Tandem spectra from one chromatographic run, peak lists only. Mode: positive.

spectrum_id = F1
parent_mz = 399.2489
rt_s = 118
# m/e, Height
98.9753, 2
199.0744, 4
256.9608, 67
274.9812, 8
299.1642, 29
338.9680, 92
382.2095, 2
399.2474, 100

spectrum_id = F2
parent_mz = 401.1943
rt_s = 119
# m/e, Height
59.0639, 6
85.0354, 1
88.1137, 2
228.1902, 3
281.1646, 4
319.1817, 3
335.2815, 8
338.9651, 1
340.9584, 1
341.0815, 9
341.1858, 16
342.2771, 5
352.3242, 12
384.3440, 13
401.1958, 100

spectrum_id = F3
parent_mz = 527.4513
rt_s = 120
# m/e, Height
89.0601, 20
90.0636, 3
131.0706, 2
133.0853, 40
134.0889, 11
177.1115, 17
178.1151, 7
221.1379, 5
222.1406, 3
239.1484, 4
283.1746, 4
284.1784, 3
327.2015, 97
328.2046, 100
468.2873, 5
510.1885, 3
510.4087, 36

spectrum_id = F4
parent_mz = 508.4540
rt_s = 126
# m/e, Height
88.1117, 3
104.1067, 9
147.0202, 6
148.0254, 3
175.0127, 3
184.0715, 6
281.1215, 3
321.0272, 7
322.0333, 12
323.0327, 20
335.1678, 5
337.1711, 3
337.1892, 4
367.2859, 3
377.0928, 10
378.0926, 32
379.0974, 61
434.1532, 20
435.1595, 72
490.2280, 7
491.2210, 100
508.4521, 9

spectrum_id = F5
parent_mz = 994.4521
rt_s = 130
# m/e, Height
321.0308, 3
377.0915, 21
433.1531, 45
464.3169, 1
489.2150, 100
506.2433, 35
506.3466, 1
532.3268, 1
532.3500, 1
865.3007, 13
921.3658, 5
977.4261, 12
994.4510, 39

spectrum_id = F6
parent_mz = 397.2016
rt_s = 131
# m/e, Height
101.0216, 5
119.0851, 45
133.0677, 15
295.1832, 10
295.1990, 18
296.1959, 100
315.1728, 6
356.2219, 14
380.2904, 9

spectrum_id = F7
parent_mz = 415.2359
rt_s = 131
# m/e, Height
98.9732, 1
119.0848, 2
295.1944, 100
296.2054, 3
313.2049, 18
355.2185, 22
373.2205, 4
415.2335, 4

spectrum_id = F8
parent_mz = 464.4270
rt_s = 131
# m/e, Height
88.1122, 25
155.0062, 11
171.1364, 24
175.0126, 6
185.1275, 6
187.1488, 9
292.3017, 100
303.1784, 4
310.3138, 39
327.0310, 6
343.0193, 4
345.2054, 8
383.3295, 8
390.2729, 6
401.3423, 36
411.3250, 15
429.3410, 18
446.2846, 11
446.2994, 48
447.2294, 20
447.3222, 5
447.3461, 18

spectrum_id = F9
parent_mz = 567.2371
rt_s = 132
# m/e, Height
59.0632, 27
319.1920, 4
507.1264, 16
549.4281, 16
567.2374, 100

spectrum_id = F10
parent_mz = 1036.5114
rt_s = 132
# m/e, Height
119.0849, 5
133.0633, 1
263.1292, 2
307.1199, 3
397.2021, 6
411.1790, 4
489.2196, 1
506.3620, 2
531.2749, 100
547.2633, 3
548.3000, 49
1036.5104, 33

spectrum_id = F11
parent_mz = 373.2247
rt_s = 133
# m/e, Height
246.2322, 4
264.2379, 15
295.1945, 100
313.2059, 22
338.2594, 23
355.2091, 21
355.2246, 3
356.2739, 5
356.2925, 5

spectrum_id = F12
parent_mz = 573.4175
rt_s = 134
# m/e, Height
125.0933, 1
256.9672, 2
289.1424, 4
317.1810, 7
397.3016, 2
415.2617, 2
453.1834, 66
455.1187, 1
459.3558, 1
471.1897, 16
513.2052, 5
513.2393, 5
513.3284, 8
513.3511, 1
532.1822, 7
555.4357, 1
573.4163, 100

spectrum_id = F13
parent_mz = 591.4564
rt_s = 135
# m/e, Height
59.0625, 7
60.0644, 1
102.1236, 1
103.1326, 1
289.1454, 2
311.2170, 2
339.2496, 10
419.3406, 1
531.3386, 3
531.3921, 4
533.2919, 1
556.4396, 3
573.4445, 1
574.4542, 5
589.5591, 2
591.4489, 100

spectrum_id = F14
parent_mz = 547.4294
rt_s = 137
# m/e, Height
59.0620, 16
86.0971, 3
146.9821, 36
240.0972, 2
286.2784, 3
341.3015, 11
342.3091, 41
364.2789, 4
444.2571, 3
487.2781, 16
488.2842, 100
531.2678, 2

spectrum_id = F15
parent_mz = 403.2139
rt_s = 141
# m/e, Height
59.0645, 2
125.0958, 5
321.1939, 6
321.2113, 13
342.9578, 12
403.2120, 100

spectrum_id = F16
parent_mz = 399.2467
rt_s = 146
# m/e, Height
199.0737, 18
256.9597, 21
299.1530, 59
338.9631, 100
339.0995, 24

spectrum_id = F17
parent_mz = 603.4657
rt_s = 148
# m/e, Height
321.2104, 100
339.2184, 18
603.4619, 69

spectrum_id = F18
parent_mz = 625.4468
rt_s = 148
# m/e, Height
59.0633, 5
104.1076, 5
184.0741, 5
222.0842, 3
343.1941, 10
343.2103, 4
447.2156, 1
506.3488, 1
506.3646, 6
507.2962, 11
524.3704, 71
563.3203, 20
565.1846, 2
590.4905, 3
625.4460, 100

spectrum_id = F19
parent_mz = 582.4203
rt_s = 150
# m/e, Height
104.1075, 2
184.0733, 12
506.3608, 5
524.3721, 100
582.4247, 11

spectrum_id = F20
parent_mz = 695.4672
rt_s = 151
# m/e, Height
59.0625, 34
104.1075, 7
203.0093, 3
262.0814, 3
524.3718, 2
546.3611, 4
554.3386, 100
554.8355, 4
562.3195, 4
580.5375, 12
605.1948, 5
635.1946, 2
635.4178, 2
635.4590, 10
661.2086, 2
664.2632, 4
695.4670, 25

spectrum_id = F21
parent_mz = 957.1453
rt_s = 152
# m/e, Height
104.1072, 6
341.3047, 1
471.3015, 1
487.2795, 7
524.3769, 3
530.3812, 4
533.3149, 2
546.3506, 41
547.3382, 1
547.3646, 2
616.1741, 2
617.1844, 1
660.2926, 2
674.3771, 2
675.2246, 2
786.4537, 2
791.0179, 1
816.0209, 21
901.4637, 4
927.1222, 2
945.4872, 1
957.1476, 100

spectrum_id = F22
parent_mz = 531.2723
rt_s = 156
# m/e, Height
91.0546, 1
104.1072, 1
117.0685, 1
119.0851, 59
133.0649, 10
133.0956, 1
135.0809, 1
145.0974, 1
157.1012, 1
177.0832, 1
235.1469, 2
243.0991, 2
261.1124, 2
263.1266, 8
277.1071, 1
279.1177, 2
307.1195, 4
397.2025, 8
411.1778, 6
471.2971, 1
472.3109, 7
531.2721, 100

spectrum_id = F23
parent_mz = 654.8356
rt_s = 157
# m/e, Height
337.0241, 8
393.0864, 6
469.1165, 4
525.1796, 19
526.1848, 5
581.2411, 60
582.2458, 23
637.3034, 100
638.3086, 62
654.8375, 1

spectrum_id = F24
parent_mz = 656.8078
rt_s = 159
# m/e, Height
337.0251, 3
338.0276, 2
339.0273, 2
393.0869, 2
394.0877, 2
395.0891, 2
469.1127, 1
471.1199, 2
525.1772, 5
526.1818, 5
527.1876, 11
581.2432, 20
582.2478, 11
583.2502, 47
584.2568, 4
637.3043, 41
638.3079, 4
639.3116, 100
640.3139, 10
648.2952, 1
654.3317, 4
656.8093, 12

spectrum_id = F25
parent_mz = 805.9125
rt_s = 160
# m/e, Height
525.1667, 10
581.2383, 55
637.2992, 100
656.2760, 49
659.2729, 38
659.2845, 13
659.2988, 15
753.9327, 6
797.3856, 43
797.4230, 66
805.9174, 96

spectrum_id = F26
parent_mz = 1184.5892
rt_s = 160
# m/e, Height
119.0851, 3
133.0641, 1
263.1271, 2
307.1180, 2
397.2001, 5
411.1794, 3
531.2728, 100
546.3525, 4
547.3534, 5
548.2992, 10
548.3577, 2
637.3020, 10
654.3321, 4
1184.5975, 44

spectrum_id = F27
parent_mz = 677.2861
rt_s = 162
# m/e, Height
184.0732, 22
185.0762, 6
347.2261, 5
558.1727, 7
616.1808, 18
617.1790, 100
617.4355, 10
617.4714, 13
659.2887, 27
675.1120, 4

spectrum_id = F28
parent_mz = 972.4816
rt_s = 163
# m/e, Height
525.1790, 1
581.2429, 14
637.3043, 100
638.3099, 4
654.3301, 28
655.3353, 1
972.4827, 24

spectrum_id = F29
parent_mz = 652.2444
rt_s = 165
# m/e, Height
184.0728, 7
321.2266, 1
532.2847, 1
548.2075, 1
549.3548, 1
579.2079, 1
579.2303, 3
579.2547, 1
592.4228, 2
592.4603, 3
600.2988, 1
635.2856, 100
635.4199, 1
637.3091, 2
643.3039, 2
644.2744, 2
644.3079, 2
645.3129, 1

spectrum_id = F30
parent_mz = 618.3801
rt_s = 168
# m/e, Height
88.0786, 1
88.1127, 52
119.0859, 1
133.0664, 1
263.1249, 1
337.2266, 2
337.2418, 1
338.2389, 3
339.2450, 2
340.2508, 1
397.1992, 1
531.2651, 6
600.4691, 1
616.5219, 1
618.3751, 100

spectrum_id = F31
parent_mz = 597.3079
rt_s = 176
# m/e, Height
59.0613, 9
263.2368, 1
269.1265, 2
281.2460, 7
299.2526, 2
317.2596, 2
319.1995, 1
319.2281, 1
372.9390, 2
403.2137, 3
455.1266, 4
455.1482, 1
526.4620, 2
537.2811, 14
544.4874, 5
561.4944, 4
562.4871, 9
579.4425, 2
580.4141, 2
580.4929, 1
580.5063, 2
597.3057, 100

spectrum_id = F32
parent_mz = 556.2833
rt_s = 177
# m/e, Height
107.0497, 4
129.0632, 1
131.0477, 1
131.0844, 2
141.0724, 1
144.0592, 1
159.0796, 23
175.0155, 4
231.0751, 7
253.1199, 2
355.0627, 1
357.0616, 2
371.1131, 1
373.0858, 1
373.1086, 2
483.1948, 12
539.1476, 2
539.2558, 100

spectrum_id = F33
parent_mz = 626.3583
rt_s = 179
# m/e, Height
88.1126, 26
102.1254, 1
165.0901, 7
166.0951, 5
167.0706, 4
167.0967, 2
431.3864, 3
432.3889, 7
433.3859, 32
524.3812, 2
539.2471, 1
573.4649, 4
591.3924, 1
591.4061, 5
609.3984, 8
609.4261, 6
609.4487, 1
609.4731, 2
609.5244, 2
624.3597, 2
624.3720, 1
626.3547, 100

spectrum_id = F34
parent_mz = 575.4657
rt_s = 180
# m/e, Height
59.0656, 1
159.0802, 2
241.1942, 2
271.2110, 2
279.1127, 1
279.2294, 2
299.2394, 2
321.0208, 4
321.0368, 1
335.1761, 13
377.0923, 16
389.3196, 2
389.3337, 6
415.3120, 4
433.1522, 46
461.3446, 1
475.3623, 2
503.4156, 3
521.4291, 1
539.4592, 2
557.4543, 19
575.4623, 100

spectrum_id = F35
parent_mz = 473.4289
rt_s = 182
# m/e, Height
59.0622, 11
88.0745, 5
88.1118, 100
413.2542, 14

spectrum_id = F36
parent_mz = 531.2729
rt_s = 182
# m/e, Height
91.0534, 1
117.0693, 1
119.0851, 53
129.0540, 1
133.0636, 9
135.0821, 2
157.1008, 1
199.1127, 1
217.1236, 1
235.1451, 3
237.1616, 1
243.1018, 2
261.1140, 1
263.1269, 10
279.1209, 1
295.1151, 1
307.1161, 4
397.2018, 11
411.1798, 5
472.2860, 1
529.5861, 1
531.2719, 100

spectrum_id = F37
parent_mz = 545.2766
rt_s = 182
# m/e, Height
131.0271, 4
165.0301, 11
183.0426, 24
229.0018, 42
379.0952, 3
379.1096, 10
435.1716, 100

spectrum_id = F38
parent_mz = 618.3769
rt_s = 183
# m/e, Height
88.0785, 2
88.1124, 69
119.0888, 1
337.2380, 3
338.2351, 3
408.2956, 1
497.9639, 1
531.2748, 4
618.3779, 100

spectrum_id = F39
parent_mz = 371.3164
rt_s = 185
# m/e, Height
59.0621, 100
88.1130, 47
89.1171, 10
119.0335, 11
353.2530, 10

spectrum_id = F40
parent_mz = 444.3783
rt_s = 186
# m/e, Height
59.0617, 36
98.9761, 2
165.0993, 2
223.2136, 2
281.0831, 3
309.2113, 3
310.2121, 24
315.1711, 4
323.2249, 40
324.2302, 100
328.2208, 4
341.2239, 2
341.2363, 3
342.2368, 23
383.2293, 15
384.2534, 34
402.2601, 2
409.3450, 2
427.2201, 3
427.2974, 3
427.3207, 2
444.3747, 57

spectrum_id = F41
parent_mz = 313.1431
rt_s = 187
# m/e, Height
91.0547, 60
149.0244, 100
205.0839, 30
239.0640, 3
296.1954, 20
313.1474, 47

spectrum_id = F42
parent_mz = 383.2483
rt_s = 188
# m/e, Height
323.2259, 100
324.2284, 1
341.2372, 20
383.2533, 18

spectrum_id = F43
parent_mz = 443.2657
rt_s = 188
# m/e, Height
309.2104, 20
323.2265, 100
324.2277, 2
327.2210, 3
341.2349, 20
359.2436, 2
383.2487, 23
401.2555, 3
443.2676, 17

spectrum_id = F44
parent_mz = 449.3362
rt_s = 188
# m/e, Height
59.0636, 14
104.9926, 6
117.0096, 3
147.0203, 2
159.0206, 3
165.0324, 2
179.0466, 2
243.0179, 12
263.1599, 2
307.2452, 8
315.2323, 7
323.2219, 2
325.2619, 2
367.2813, 100
389.2311, 1
389.2540, 40
396.3323, 2
405.2715, 7
407.2571, 13
414.3313, 7
417.1664, 4
431.3607, 8

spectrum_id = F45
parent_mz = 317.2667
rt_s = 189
# m/e, Height
89.1153, 3
98.9763, 5
256.9622, 100
281.2481, 6

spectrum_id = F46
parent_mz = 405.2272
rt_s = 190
# m/e, Height
131.0871, 3
323.2281, 15
345.2201, 31
405.2318, 100

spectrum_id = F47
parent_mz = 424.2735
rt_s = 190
# m/e, Height
98.9753, 1
239.1440, 2
309.2105, 1
323.2256, 100
341.2337, 22
343.2390, 2
359.2492, 1
364.2502, 4
383.2500, 11
383.2770, 1
401.2523, 3
424.2697, 3

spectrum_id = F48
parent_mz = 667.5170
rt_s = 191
# m/e, Height
309.2086, 21
323.2268, 83
324.2353, 1
327.2187, 5
341.2354, 17
342.2382, 2
359.2461, 1
367.2815, 1
382.2621, 2
383.2489, 11
401.2463, 1
401.2747, 1
607.4942, 77
625.5099, 6
665.4005, 1
667.5173, 100

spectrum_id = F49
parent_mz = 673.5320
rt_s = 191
# m/e, Height
315.2190, 2
328.1922, 2
329.2418, 100
367.2811, 22
389.2623, 4
548.0231, 1
560.0603, 4
578.0682, 2
590.0921, 3
613.5054, 18
631.5105, 8
638.1686, 2
673.5323, 79

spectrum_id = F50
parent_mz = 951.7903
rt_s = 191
# m/e, Height
309.2080, 3
323.2266, 7
341.2330, 2
383.2465, 2
607.4956, 21
625.5099, 2
667.5178, 100
685.5217, 2
891.7690, 12
951.7880, 28

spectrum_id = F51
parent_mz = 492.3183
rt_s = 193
# m/e, Height
102.1273, 6
251.0457, 22
269.1569, 4
307.1111, 41
320.3325, 2
325.2145, 6
338.3376, 4
340.9821, 3
354.9966, 2
363.1713, 89
369.0165, 3
383.0215, 5
397.0702, 3
399.0616, 2
411.0891, 17
419.2344, 60
429.1032, 3
432.2460, 2
457.1780, 5
474.3364, 3
475.1852, 4
475.2976, 100

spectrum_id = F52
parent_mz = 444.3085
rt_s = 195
# m/e, Height
59.0623, 55
100.1142, 2
309.2105, 4
310.2156, 11
315.1773, 4
323.2268, 25
324.2307, 100
325.2263, 3
328.2226, 3
328.2392, 1
341.2381, 5
342.2391, 15
381.3763, 2
384.2506, 21
384.2958, 2
401.2845, 1
402.2672, 3
426.3837, 1
427.2946, 3

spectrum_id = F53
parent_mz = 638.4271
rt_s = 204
# m/e, Height
59.0624, 25
161.1316, 1
165.0317, 1
297.1241, 1
298.1291, 1
301.1458, 1
337.0224, 1
353.1866, 3
354.1898, 4
393.0852, 2
394.0886, 1
526.1769, 1
526.2103, 1
578.1935, 1
581.2548, 1
581.2873, 1
582.2764, 11
603.3893, 2
621.3155, 2
636.3060, 1
636.3776, 1
638.4247, 100

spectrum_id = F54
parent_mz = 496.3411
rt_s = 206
# m/e, Height
88.1240, 1
89.0617, 1
104.1067, 6
106.0853, 1
133.0817, 3
177.1123, 1
184.0714, 31
283.1660, 3
414.2481, 2
414.2674, 8
433.4021, 3
443.3908, 8
455.3813, 3
461.3969, 3
478.3195, 14
479.3137, 1
479.3948, 7
496.3409, 100

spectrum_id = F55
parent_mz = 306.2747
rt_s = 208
# m/e, Height
88.1118, 26
113.0576, 14
219.1743, 11
271.1542, 9
289.2233, 4
289.2665, 13
306.2781, 100

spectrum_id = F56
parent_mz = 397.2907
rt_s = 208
# m/e, Height
59.0624, 4
119.0853, 6
155.0335, 9
173.0433, 19
285.1480, 18
285.1728, 15
303.1875, 9
337.2368, 10
397.2936, 100

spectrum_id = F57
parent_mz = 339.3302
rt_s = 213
# m/e, Height
55.0560, 4
85.1031, 4
95.0863, 5
98.9747, 39
100.1122, 6
116.9869, 4
158.9959, 100
159.0255, 4
159.0308, 4
177.0066, 20
180.9751, 13
214.2450, 6
214.2535, 7
214.9585, 5
219.0172, 52
219.0464, 14
227.0872, 7
256.9620, 68
257.2562, 19
278.9012, 6
279.0663, 10
279.0851, 7

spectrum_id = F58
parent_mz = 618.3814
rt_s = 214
# m/e, Height
88.1126, 26
219.1691, 1
228.2595, 1
228.2716, 1
276.1011, 1
319.2636, 1
391.2770, 1
531.2806, 2
558.3243, 2
601.3384, 2
601.4077, 2
618.3763, 100

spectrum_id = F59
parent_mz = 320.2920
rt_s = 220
# m/e, Height
98.9750, 13
102.1266, 4
140.0022, 5
153.0884, 1
158.9954, 10
200.0207, 1
278.9641, 2
320.2886, 100

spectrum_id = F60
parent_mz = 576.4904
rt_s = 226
# m/e, Height
133.0994, 3
137.1305, 3
163.1496, 2
177.1675, 2
209.1537, 2
261.2206, 6
279.2321, 34
305.2446, 3
307.2616, 3
321.2706, 2
417.3716, 3
447.3365, 5
461.3606, 4
489.3893, 5
523.4522, 12
531.2793, 5
541.4575, 14
541.4776, 2
558.4507, 2
559.3862, 5
559.4728, 100
576.4850, 84

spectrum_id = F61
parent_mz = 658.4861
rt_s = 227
# m/e, Height
133.0647, 4
133.0834, 1
177.0910, 33
317.1793, 1
318.1729, 1
459.2608, 6
596.3929, 2
598.1693, 1
598.3808, 1
598.4241, 15
617.4346, 1
641.4050, 1
641.4868, 3
658.4893, 100

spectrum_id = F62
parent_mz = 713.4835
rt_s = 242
# m/e, Height
59.0636, 1
163.1109, 18
203.1434, 2
219.1757, 39
323.1310, 2
323.1779, 4
413.2606, 12
416.1421, 7
472.2047, 33
528.2702, 49
528.2973, 3
584.3335, 12
611.4027, 3
677.3651, 5
695.4164, 2
696.4589, 5
696.4962, 2
713.4830, 100

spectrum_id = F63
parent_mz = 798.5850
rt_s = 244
# m/e, Height
113.1322, 3
149.0228, 26
167.0332, 9
184.0726, 2
261.1476, 4
279.1583, 10
391.2835, 100
408.3096, 3
780.5511, 7
798.5757, 13

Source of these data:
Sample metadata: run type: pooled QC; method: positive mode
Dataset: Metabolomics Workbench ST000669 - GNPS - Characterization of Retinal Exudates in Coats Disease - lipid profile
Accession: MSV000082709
